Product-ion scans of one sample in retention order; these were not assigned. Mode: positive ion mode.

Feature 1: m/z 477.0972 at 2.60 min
85.030 0.058;
123.114 0.097;
145.050 0.100;
201.005 0.097;
219.015 0.155;
237.027 0.169;
257.047 0.064;
279.038 0.060;
303.049 1.000;
304.051 0.159;
315.045 0.062;
325.068 0.060;
363.062 0.081;
377.017 0.125;
395.032 0.166;
405.080 0.121;
446.102 0.101;
477.095 0.383

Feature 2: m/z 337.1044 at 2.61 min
146.997 0.066;
151.037 0.051;
163.039 0.056;
177.055 0.068;
189.094 0.063;
194.996 0.054;
209.010 0.056;
231.090 0.054;
262.045 0.051;
276.071 0.061;
294.017 0.059;
296.082 0.058;
305.119 0.053;
312.924 0.078;
317.047 0.080;
326.067 0.307;
327.073 0.054;
337.104 1.000

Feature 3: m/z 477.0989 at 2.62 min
85.031 0.270;
118.063 0.212;
127.035 0.203;
145.051 0.212;
189.010 0.176;
227.167 0.261;
229.085 0.338;
251.064 0.257;
279.037 0.203;
303.048 1.000;
313.050 0.185;
317.063 0.225;
327.088 0.185;
405.032 0.180;
429.160 0.185;
437.171 0.243;
446.100 0.189;
475.192 0.221

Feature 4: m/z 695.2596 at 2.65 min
177.054 0.179;
281.109 0.548;
299.119 1.000;
300.117 0.344;
317.126 0.537;
323.113 0.194;
335.141 0.154;
341.127 0.170;
385.117 0.267;
388.049 0.233;
403.128 0.339;
471.123 0.412;
487.237 0.223;
505.243 0.337;
523.252 0.236;
550.100 0.205;
692.196 0.170;
695.253 0.498

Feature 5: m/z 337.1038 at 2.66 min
87.046 0.061;
98.975 0.115;
116.984 0.051;
150.069 0.061;
201.017 0.051;
205.050 0.064;
207.063 0.081;
207.127 0.049;
222.024 0.052;
224.957 0.059;
229.079 0.059;
230.170 0.056;
236.084 0.052;
271.061 0.224;
287.052 0.051;
316.098 0.052;
327.070 0.051;
337.104 1.000

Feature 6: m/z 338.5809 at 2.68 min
133.029 0.050;
144.969 0.058;
177.002 0.046;
177.052 0.069;
179.023 0.112;
203.025 0.096;
234.990 0.050;
245.036 0.061;
271.059 1.000;
272.059 0.074;
300.996 0.057;
309.063 0.091;
309.117 0.050;
310.074 0.053;
318.062 0.110;
321.011 0.049;
327.074 0.140;
334.866 0.049

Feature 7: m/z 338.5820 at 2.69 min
124.988 0.065;
177.046 0.063;
184.042 0.091;
203.029 0.065;
207.109 0.067;
215.028 0.063;
237.035 0.071;
263.155 0.074;
271.058 1.000;
272.063 0.106;
273.030 0.069;
287.048 0.104;
309.047 0.093;
316.979 0.091;
318.071 0.171;
327.069 0.247;
331.913 0.078;
337.053 0.119

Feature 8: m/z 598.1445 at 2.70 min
85.027 0.052;
271.060 1.000;
272.062 0.196;
287.055 0.087;
289.069 0.075;
303.087 0.176;
327.016 0.114;
331.101 0.055;
337.108 0.056;
345.028 0.246;
346.033 0.043;
363.038 0.274;
433.111 0.203;
444.083 0.045;
579.172 0.161;
580.172 0.055;
595.166 0.043;
598.153 0.045

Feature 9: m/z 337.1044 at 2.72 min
95.090 0.039;
140.984 0.033;
161.131 0.057;
175.042 0.032;
177.030 0.040;
177.053 0.038;
209.043 0.036;
232.036 0.039;
233.134 0.035;
239.042 0.033;
272.057 0.039;
292.003 0.038;
294.918 0.085;
299.931 0.036;
319.155 0.060;
330.183 0.043;
335.184 0.038;
337.106 1.000

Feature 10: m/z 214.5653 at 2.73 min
83.048 0.675;
84.051 0.080;
84.959 0.141;
98.976 0.080;
116.985 0.119;
135.973 0.067;
143.001 0.197;
143.996 0.111;
161.011 0.226;
162.014 0.067;
170.211 0.074;
177.008 0.150;
179.023 0.269;
180.020 0.082;
203.022 0.419;
203.057 1.000;
205.053 0.106;
212.065 0.301

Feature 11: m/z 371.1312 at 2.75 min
97.051 0.033;
127.037 0.046;
129.054 0.033;
153.018 0.035;
194.034 0.024;
200.985 0.036;
202.982 0.025;
207.060 0.097;
225.067 0.049;
260.039 0.025;
267.086 0.080;
273.061 0.028;
285.091 0.531;
286.098 0.122;
301.062 0.030;
303.085 0.160;
346.088 0.025;
371.132 1.000

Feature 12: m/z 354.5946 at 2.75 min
143.001 0.073;
153.018 0.384;
177.052 0.223;
203.020 0.120;
210.032 0.073;
219.012 0.134;
237.028 0.135;
261.045 0.139;
271.037 0.092;
287.041 0.084;
301.069 0.078;
303.086 0.258;
325.077 0.773;
327.070 0.111;
333.080 0.094;
334.078 0.494;
343.036 0.118;
343.087 1.000

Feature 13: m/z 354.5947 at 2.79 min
129.056 0.079;
153.018 0.246;
177.049 0.105;
179.028 0.086;
185.018 0.167;
219.016 0.138;
237.026 0.116;
250.040 0.085;
287.053 0.090;
301.078 0.138;
303.088 0.434;
304.088 0.123;
305.087 0.096;
325.081 0.432;
326.089 0.178;
333.072 0.085;
334.084 0.564;
343.088 1.000

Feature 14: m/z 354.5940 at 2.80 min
145.032 0.394;
153.020 0.732;
177.057 0.465;
185.011 0.183;
195.023 0.193;
203.021 0.258;
219.018 0.211;
228.033 0.197;
237.029 0.587;
245.029 0.197;
252.036 0.188;
301.071 0.183;
303.085 0.667;
325.079 0.587;
334.078 1.000;
335.041 0.221;
343.083 0.394;
344.095 0.178

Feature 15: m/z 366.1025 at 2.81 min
143.002 0.083;
153.018 0.245;
177.054 0.234;
185.012 0.072;
203.022 0.091;
207.064 0.135;
219.017 0.213;
237.027 0.151;
258.052 0.107;
286.044 0.159;
301.070 0.467;
302.075 0.074;
303.084 0.439;
304.088 0.074;
325.075 0.510;
333.075 0.239;
334.082 0.730;
343.087 1.000

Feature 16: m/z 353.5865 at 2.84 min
150.968 0.104;
158.992 0.111;
161.008 0.169;
202.990 0.091;
219.020 0.270;
237.027 0.140;
286.042 0.111;
301.069 1.000;
302.090 0.153;
303.081 0.179;
304.019 0.111;
324.039 0.121;
324.065 0.251;
325.072 0.098;
333.071 0.384;
342.024 0.121;
342.084 0.094;
347.065 0.189

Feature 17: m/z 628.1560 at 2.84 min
129.053 0.032;
219.102 0.034;
258.051 0.047;
286.046 0.094;
301.070 1.000;
302.074 0.178;
303.081 0.135;
357.029 0.032;
360.014 0.035;
375.039 0.224;
376.039 0.049;
377.052 0.032;
393.050 0.190;
394.055 0.030;
463.122 0.151;
609.182 0.178;
610.182 0.038;
628.155 0.194

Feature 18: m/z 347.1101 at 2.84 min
98.974 0.078;
127.000 0.042;
161.013 0.073;
185.025 0.046;
187.081 0.048;
203.023 0.070;
219.018 0.057;
243.103 0.128;
258.051 0.079;
259.054 0.041;
261.103 0.066;
286.044 0.087;
287.048 0.084;
301.070 0.255;
302.075 0.323;
334.091 0.042;
335.076 0.051;
347.109 1.000

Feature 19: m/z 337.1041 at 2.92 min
105.036 0.034;
123.110 0.039;
147.042 0.063;
148.052 0.042;
166.090 0.036;
177.053 0.042;
207.074 0.058;
222.042 0.036;
275.075 0.067;
284.062 0.034;
287.051 0.111;
296.064 0.072;
306.102 0.034;
312.073 0.037;
312.930 0.032;
316.052 0.095;
325.061 0.055;
337.103 1.000

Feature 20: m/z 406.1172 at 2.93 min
261.075 0.041;
271.119 0.045;
279.091 0.219;
297.101 1.000;
298.105 0.108;
315.111 0.148;
320.115 0.043;
383.099 0.371;
384.100 0.081

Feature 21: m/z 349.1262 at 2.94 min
152.983 0.028;
170.054 0.033;
177.055 0.072;
187.035 0.036;
222.998 0.029;
245.078 0.032;
245.115 0.257;
246.126 0.036;
254.036 0.028;
297.097 0.052;
303.045 0.035;
313.043 0.029;
313.167 0.031;
317.076 0.065;
331.057 0.032;
332.020 0.027;
347.072 0.164;
349.125 1.000

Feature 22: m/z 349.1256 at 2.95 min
107.046 0.037;
126.999 0.033;
174.968 0.031;
193.021 0.031;
202.979 0.035;
203.025 0.042;
207.012 0.032;
245.110 0.170;
246.118 0.045;
272.114 0.045;
291.134 0.035;
317.029 0.035;
327.128 0.047;
331.054 0.061;
340.067 0.033;
347.005 0.042;
347.087 0.047;
349.127 1.000

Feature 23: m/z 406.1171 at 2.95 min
215.063 0.043;
217.091 0.036;
233.089 0.038;
251.094 0.060;
253.112 0.057;
261.081 0.048;
269.107 0.041;
271.114 0.059;
279.091 0.279;
282.102 0.035;
297.039 0.036;
297.100 1.000;
298.103 0.138;
299.108 0.039;
315.113 0.224;
383.102 0.308;
384.104 0.039;
406.121 0.036

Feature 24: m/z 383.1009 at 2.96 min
177.053 0.165;
219.104 0.137;
262.037 0.144;
269.105 0.144;
279.101 0.175;
280.043 0.137;
297.098 1.000;
298.102 0.282;
313.139 0.134;
315.110 0.175;
339.084 0.120;
348.084 0.165;
361.063 0.378;
362.068 0.165;
363.175 0.127;
370.080 0.144;
374.651 0.117;
383.103 0.478

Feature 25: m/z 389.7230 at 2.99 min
159.089 0.115;
159.168 0.083;
165.088 0.103;
180.101 0.071;
197.103 0.078;
215.089 0.074;
225.030 0.074;
228.137 0.087;
254.015 0.080;
256.026 0.078;
279.030 0.076;
340.208 0.143;
350.163 0.076;
354.707 0.092;
368.099 0.090;
375.728 0.255;
376.225 0.085;
389.720 1.000

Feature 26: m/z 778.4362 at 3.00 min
153.016 0.013;
169.098 0.009;
177.057 0.009;
212.139 0.017;
306.198 0.013;
334.187 0.011;
351.212 0.009;
395.218 0.010;
480.229 0.016;
492.273 0.009;
577.281 0.012;
593.318 0.009;
637.353 0.010;
733.414 0.010;
750.440 0.016;
761.414 0.012;
776.250 0.009;
778.436 1.000

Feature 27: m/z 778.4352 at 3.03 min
177.054 0.113;
203.075 0.056;
207.065 0.113;
237.137 0.073;
263.058 0.053;
271.056 0.053;
299.101 0.077;
300.089 0.062;
304.993 0.051;
317.074 0.053;
441.230 0.063;
467.137 0.065;
515.100 0.054;
532.176 0.054;
554.636 0.057;
577.284 0.063;
712.289 0.053;
778.435 1.000

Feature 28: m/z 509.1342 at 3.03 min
101.062 0.133;
175.041 0.233;
177.054 0.438;
191.095 0.146;
207.065 1.000;
251.065 0.279;
281.083 0.163;
282.096 0.159;
337.044 0.163;
341.052 0.130;
359.041 0.176;
364.071 0.159;
377.051 0.518;
429.239 0.130;
451.164 0.133;
494.179 0.565;
503.096 0.136;
509.133 0.874

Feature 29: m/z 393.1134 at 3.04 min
105.032 0.027;
127.036 0.071;
128.980 0.025;
203.021 0.034;
231.050 0.037;
237.028 0.028;
245.018 0.026;
257.795 0.025;
281.138 0.025;
290.082 0.028;
291.084 0.028;
307.078 0.389;
308.085 0.034;
346.140 0.030;
350.161 0.027;
355.071 0.042;
361.124 0.027;
393.114 1.000

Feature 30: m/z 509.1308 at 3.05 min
145.029 0.109;
147.041 0.087;
175.039 0.091;
177.053 0.388;
191.080 0.254;
207.067 0.189;
208.065 0.081;
269.039 0.060;
299.089 0.081;
307.128 0.176;
355.093 0.138;
359.047 0.134;
377.054 0.076;
389.167 0.063;
395.061 0.068;
451.172 0.070;
494.175 1.000;
495.181 0.115

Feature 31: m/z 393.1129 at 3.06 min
85.028 0.053;
127.035 0.158;
189.990 0.044;
190.964 0.043;
210.036 0.040;
214.112 0.054;
255.032 0.040;
265.037 0.042;
291.072 0.078;
307.077 0.625;
308.087 0.077;
323.086 0.047;
331.897 0.047;
350.079 0.052;
352.085 0.056;
373.163 0.048;
377.325 0.043;
393.116 1.000

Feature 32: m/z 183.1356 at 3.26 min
77.004 0.061;
97.970 0.114;
102.970 0.075;
103.994 0.068;
113.966 0.073;
125.983 0.051;
131.973 0.102;
133.980 0.058;
134.979 0.058;
158.970 0.063;
159.969 0.343;
163.962 0.068;
169.064 0.056;
176.981 0.058;
177.051 0.061;
177.979 0.185;
183.135 1.000

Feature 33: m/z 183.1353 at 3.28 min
97.967 0.098;
113.962 0.060;
123.081 0.078;
124.019 0.124;
134.945 0.049;
140.953 0.029;
141.961 0.065;
142.986 0.158;
154.986 0.044;
158.977 0.047;
159.969 0.220;
160.972 0.086;
161.034 0.088;
161.091 0.057;
174.986 0.104;
177.977 0.067;
179.047 0.057;
183.133 1.000

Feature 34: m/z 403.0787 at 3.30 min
182.997 0.053;
201.005 0.132;
219.018 0.083;
268.038 0.050;
279.044 0.048;
285.025 0.055;
286.046 0.056;
302.043 0.089;
303.039 0.102;
317.066 1.000;
318.068 0.137;
319.072 0.056;
343.054 0.047;
352.064 0.216;
363.057 0.073;
372.083 0.316;
391.035 0.130;
403.077 0.367

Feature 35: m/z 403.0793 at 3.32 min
97.026 0.090;
131.056 0.079;
177.058 0.105;
261.020 0.090;
289.055 0.105;
291.043 0.088;
303.029 0.131;
317.065 1.000;
318.067 0.118;
319.065 0.086;
345.054 0.103;
352.064 0.236;
355.115 0.112;
363.074 0.090;
372.078 0.397;
373.073 0.099;
391.029 0.101;
403.079 0.551

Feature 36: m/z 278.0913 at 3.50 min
109.028 0.144;
116.985 0.233;
124.986 0.098;
133.064 0.235;
177.009 0.100;
179.021 0.258;
202.066 0.127;
203.023 0.238;
205.125 0.123;
213.925 0.137;
217.061 0.219;
219.016 0.125;
221.034 0.171;
226.066 0.533;
235.073 1.000;
244.078 0.150;
248.948 0.123;
269.098 0.127

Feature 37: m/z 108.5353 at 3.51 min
87.004 1.000;
96.007 0.520;
97.011 0.340;
105.005 0.740

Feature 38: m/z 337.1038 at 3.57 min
85.027 0.059;
87.006 0.039;
97.028 0.036;
105.021 0.039;
127.035 0.068;
128.048 0.042;
145.055 0.083;
160.141 0.040;
193.080 0.032;
231.057 0.039;
257.145 0.030;
294.924 0.063;
308.910 0.036;
318.277 0.056;
325.122 0.044;
326.148 0.035;
335.300 0.043;
337.103 1.000

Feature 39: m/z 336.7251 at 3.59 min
79.054 0.163;
97.026 0.183;
127.038 0.252;
145.020 0.228;
145.049 1.000;
204.194 0.173;
231.050 0.351;
249.067 0.302;
262.214 0.198;
267.121 0.183;
276.910 0.188;
294.920 0.272;
305.120 0.213;
312.931 0.203;
314.136 0.173;
317.936 0.193;
318.277 0.515;
332.127 0.163

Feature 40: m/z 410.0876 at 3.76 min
91.053 0.096;
177.053 0.090;
256.888 0.077;
259.103 0.082;
271.011 0.088;
273.039 0.085;
283.042 0.088;
289.047 0.079;
298.892 0.121;
303.035 0.099;
317.058 0.096;
327.039 0.093;
331.080 1.000;
332.082 0.088;
338.292 0.118;
357.845 0.085;
359.069 0.192;
362.134 0.104

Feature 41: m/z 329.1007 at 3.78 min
121.106 0.098;
191.060 0.120;
213.024 0.095;
239.073 0.107;
241.050 0.139;
253.088 0.120;
255.060 0.095;
256.081 0.082;
270.039 0.082;
271.102 0.167;
272.107 0.114;
285.114 0.155;
299.052 1.000;
300.063 0.098;
306.867 0.085;
314.075 0.177;
327.159 0.713;
329.096 0.634

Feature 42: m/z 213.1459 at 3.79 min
84.903 0.036;
125.993 0.087;
126.974 0.048;
142.987 0.068;
143.994 0.096;
153.128 0.048;
156.962 0.057;
161.984 0.034;
162.011 0.164;
172.969 0.114;
181.974 0.057;
182.041 0.052;
185.019 0.064;
188.040 0.102;
195.122 0.073;
203.765 0.025;
213.147 1.000

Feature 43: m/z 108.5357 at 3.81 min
86.005 0.955;
87.005 1.000;
98.015 0.424

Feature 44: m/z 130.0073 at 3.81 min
78.996 0.296;
88.953 0.324;
97.006 0.278;
103.995 0.333;
104.905 0.361;
120.020 0.204;
128.016 0.333;
130.007 1.000

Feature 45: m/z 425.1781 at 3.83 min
119.049 0.026;
161.034 0.029;
169.042 0.023;
184.968 0.025;
200.036 0.026;
245.071 0.034;
289.051 0.462;
290.063 0.033;
300.077 0.025;
301.007 0.024;
327.948 0.023;
346.074 0.029;
361.084 0.076;
368.855 0.024;
379.068 0.028;
397.160 0.030;
423.136 0.054;
425.179 1.000

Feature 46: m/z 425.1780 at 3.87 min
96.082 0.099;
151.077 0.110;
185.081 0.106;
196.987 0.114;
245.063 0.186;
288.916 0.114;
289.060 0.179;
289.991 0.118;
297.764 0.122;
298.916 0.125;
374.070 0.129;
375.114 0.106;
376.081 0.118;
382.099 0.110;
388.181 0.129;
394.089 0.240;
423.153 0.163;
425.173 1.000

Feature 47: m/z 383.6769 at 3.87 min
147.050 0.013;
185.077 0.013;
230.113 0.013;
288.146 0.015;
313.134 0.014;
315.663 0.015;
323.181 0.016;
340.155 0.018;
347.096 0.014;
361.155 0.016;
361.184 0.014;
368.671 0.054;
368.751 0.019;
371.371 0.016;
374.670 0.078;
375.171 0.051;
375.667 0.032;
383.676 1.000

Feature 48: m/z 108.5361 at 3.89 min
77.003 1.000;
87.002 0.646;
95.990 0.229;
96.008 0.625

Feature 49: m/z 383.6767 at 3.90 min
107.048 0.016;
130.066 0.031;
212.100 0.011;
248.090 0.010;
298.130 0.018;
313.137 0.018;
321.154 0.010;
323.102 0.012;
354.673 0.017;
360.671 0.015;
361.172 0.015;
368.668 0.061;
369.174 0.024;
369.679 0.045;
370.178 0.013;
374.670 0.135;
375.176 0.047;
383.677 1.000

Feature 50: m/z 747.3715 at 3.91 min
312.121 0.204;
374.672 0.286;
383.677 1.000;
384.179 0.310;
423.133 0.151;
457.929 0.196;
496.221 0.200;
565.227 0.151;
599.254 0.151;
600.281 0.155;
609.305 0.249;
692.380 0.163;
693.040 0.147;
704.367 0.400;
722.384 0.526;
732.363 0.628;
733.384 0.192;
747.369 0.877

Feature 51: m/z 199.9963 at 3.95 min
106.992 0.234;
121.099 0.127;
125.000 0.234;
125.093 0.083;
141.052 0.078;
158.975 0.171;
175.967 0.454;
176.012 0.747;
176.984 0.439;
177.085 0.083;
181.985 0.093;
182.965 0.107;
184.060 0.229;
185.053 0.151;
193.990 0.137;
194.983 0.210;
198.075 0.122;
199.996 1.000

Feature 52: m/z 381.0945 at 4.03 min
205.017 0.040;
241.928 0.043;
252.968 0.035;
254.057 0.043;
298.153 0.043;
314.211 0.037;
328.144 0.033;
333.369 0.052;
339.862 0.041;
343.081 0.056;
347.868 0.042;
348.064 0.035;
350.078 0.043;
366.077 0.131;
367.074 0.042;
375.281 0.040;
379.072 0.035;
381.092 1.000

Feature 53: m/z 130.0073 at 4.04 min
78.994 0.213;
97.009 0.328;
104.034 0.443;
111.968 0.410;
113.004 0.574;
130.009 1.000

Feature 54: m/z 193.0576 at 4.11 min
135.041 0.833;
151.935 0.500;
153.006 0.800;
160.963 1.000;
171.042 0.633;
178.046 0.700;
185.009 0.633;
190.034 0.733

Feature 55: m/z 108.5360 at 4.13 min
87.004 0.697;
96.006 1.000;
96.057 0.333;
99.012 0.788

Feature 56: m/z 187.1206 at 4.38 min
84.955 0.085;
85.097 0.046;
88.953 0.069;
128.116 0.062;
134.937 0.069;
135.980 0.095;
146.964 0.085;
149.083 0.082;
153.951 0.066;
163.004 0.118;
165.067 0.105;
181.944 0.059;
187.119 1.000

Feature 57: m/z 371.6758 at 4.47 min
201.067 0.021;
301.082 0.023;
301.136 0.023;
303.985 0.022;
321.895 0.022;
327.155 0.029;
327.654 0.033;
329.690 0.022;
339.852 0.023;
340.658 0.049;
341.156 0.032;
343.084 0.146;
344.081 0.036;
349.667 0.059;
362.149 0.027;
362.672 0.085;
369.347 0.022;
371.677 1.000

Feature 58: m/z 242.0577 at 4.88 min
99.059 0.406;
166.002 0.321;
175.041 0.302;
189.055 0.868;
190.020 0.755;
201.057 0.566;
204.021 0.962;
204.784 0.434;
209.066 0.311;
212.031 0.330;
214.033 0.321;
219.044 0.547;
222.016 0.528;
231.021 1.000;
231.052 0.330;
232.013 0.453;
236.039 0.302;
237.053 0.302

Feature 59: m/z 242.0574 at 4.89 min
174.987 0.319;
181.832 0.264;
185.033 0.363;
190.021 0.824;
197.039 0.417;
199.024 0.417;
210.076 0.385;
213.019 0.319;
219.050 0.857;
222.019 1.000;
223.045 0.428;
223.963 0.428;
228.045 0.791;
230.235 0.352;
231.008 0.483;
231.045 0.813;
238.041 0.286;
242.059 0.780

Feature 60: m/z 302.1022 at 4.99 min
83.052 0.290;
127.080 0.420;
188.071 0.240;
193.944 0.360;
194.069 0.220;
204.966 0.210;
221.872 0.220;
222.931 0.240;
227.048 0.230;
264.930 0.340;
269.069 0.930;
269.877 0.280;
272.051 1.000;
273.055 0.360;
276.887 0.320;
278.935 0.280;
281.087 0.280;
287.077 0.290

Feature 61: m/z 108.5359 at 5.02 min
87.003 1.000;
105.017 0.410

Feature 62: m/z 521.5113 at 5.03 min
98.988 0.091;
183.060 0.082;
248.914 0.091;
329.374 0.088;
375.356 0.082;
377.242 0.088;
387.863 0.098;
446.855 0.101;
451.897 0.085;
493.392 0.088;
496.979 0.091;
498.495 0.284;
507.498 1.000;
507.730 0.129;
507.998 0.123;
508.496 0.120;
512.015 0.098;
515.294 0.098

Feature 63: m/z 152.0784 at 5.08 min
101.031 0.143;
109.046 0.148;
110.072 0.128;
117.014 0.138;
117.041 0.138;
120.059 0.360;
128.023 0.167;
129.061 0.630;
130.062 0.148;
133.033 0.138;
133.049 0.182;
133.080 0.148;
134.060 0.232;
138.051 0.128;
143.073 0.158;
146.026 0.148;
148.027 0.133;
152.078 1.000

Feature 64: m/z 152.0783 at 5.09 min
94.021 0.137;
97.990 0.118;
100.020 0.109;
109.006 0.204;
114.040 0.218;
118.055 0.218;
120.055 0.123;
123.041 0.133;
129.062 1.000;
132.039 0.152;
136.102 0.123;
138.023 0.327;
138.051 0.142;
138.066 0.355;
138.091 0.128;
150.044 0.147;
150.077 0.583;
152.081 0.526

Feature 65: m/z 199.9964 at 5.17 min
102.972 0.138;
106.991 0.100;
125.003 0.218;
140.953 0.125;
145.043 0.105;
158.002 0.423;
158.951 0.146;
158.976 0.113;
159.945 0.117;
160.967 0.113;
174.970 0.113;
175.984 0.113;
176.013 0.280;
176.978 0.665;
178.094 0.125;
194.052 0.125;
197.055 0.117;
199.997 1.000

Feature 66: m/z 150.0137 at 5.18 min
81.070 0.123;
109.062 0.128;
123.113 0.143;
131.927 0.118;
132.007 0.532;
146.027 0.148;
147.031 0.227;
150.014 1.000

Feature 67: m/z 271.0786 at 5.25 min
115.010 0.171;
158.017 0.167;
184.921 0.194;
203.009 0.180;
204.017 0.284;
227.036 0.216;
233.038 0.703;
242.044 0.374;
245.001 0.158;
247.030 0.149;
251.037 0.599;
251.316 0.153;
252.060 1.000;
254.098 0.257;
257.072 0.162;
259.867 0.167;
260.059 0.216;
269.164 0.167

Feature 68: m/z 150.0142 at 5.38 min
98.993 0.082;
105.027 0.069;
107.044 0.066;
122.019 0.091;
128.018 0.066;
132.001 0.066;
134.059 0.085;
135.064 0.094;
143.045 0.063;
145.005 0.069;
146.027 0.057;
150.015 1.000

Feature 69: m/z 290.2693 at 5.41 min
110.977 0.071;
118.088 0.071;
173.058 0.105;
174.972 0.086;
207.913 0.086;
222.007 0.108;
229.092 0.083;
242.250 0.348;
243.119 0.102;
251.069 0.102;
261.937 0.117;
261.990 0.083;
262.914 0.080;
269.099 0.077;
275.068 0.080;
277.069 0.111;
288.291 0.160;
290.266 1.000

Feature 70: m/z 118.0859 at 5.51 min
76.078 0.133;
118.087 1.000

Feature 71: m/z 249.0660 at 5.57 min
176.023 0.647;
178.997 0.451;
179.017 0.529;
188.035 0.726;
192.042 0.726;
197.015 1.000;
200.944 0.824;
201.038 0.510;
202.966 0.412;
213.068 0.726;
213.177 0.784;
219.038 0.569;
229.029 0.549;
230.040 0.529;
238.029 0.902;
239.019 0.686;
239.969 0.412;
247.065 0.961

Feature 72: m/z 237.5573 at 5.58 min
93.069 0.337;
139.001 0.439;
166.038 0.255;
170.009 0.326;
172.011 0.306;
197.031 1.000;
201.031 0.459;
211.022 0.582;
219.040 0.459;
219.146 0.286;
221.090 0.337;
223.971 0.275;
226.014 0.316;
226.048 0.449;
229.035 0.398;
230.043 0.571;
235.052 0.449;
235.941 0.296

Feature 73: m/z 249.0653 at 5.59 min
143.001 0.420;
162.069 0.309;
181.020 0.457;
189.010 0.333;
196.020 0.654;
197.027 0.629;
201.945 0.432;
219.042 1.000;
221.995 0.333;
222.056 0.296;
226.049 0.852;
228.048 0.531;
229.017 0.629;
235.057 0.556;
237.031 0.543;
238.035 0.531;
238.058 0.741;
242.827 0.271

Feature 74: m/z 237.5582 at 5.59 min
107.089 0.339;
108.088 0.270;
119.048 0.217;
178.011 0.244;
197.027 0.557;
198.095 0.165;
202.202 0.313;
204.017 0.252;
204.054 0.174;
213.042 0.209;
213.909 0.183;
219.038 0.878;
226.022 0.244;
228.041 0.426;
228.745 0.226;
230.052 0.252;
231.932 0.174;
235.061 1.000

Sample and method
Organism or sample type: Citrus sinensis
Instrument: maXis 4G
Preparation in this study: Ethanol extraction of leaf, budwood and root tissue; LC-MS/MS on a Bruker maXis 4G qTOF; ethanol blanks run on plates.
Study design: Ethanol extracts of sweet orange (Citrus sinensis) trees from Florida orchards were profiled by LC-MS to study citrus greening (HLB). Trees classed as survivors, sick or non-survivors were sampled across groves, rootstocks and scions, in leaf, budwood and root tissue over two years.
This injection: extract: ethanol; material: Leaf; strain: Hamlin scion
Project: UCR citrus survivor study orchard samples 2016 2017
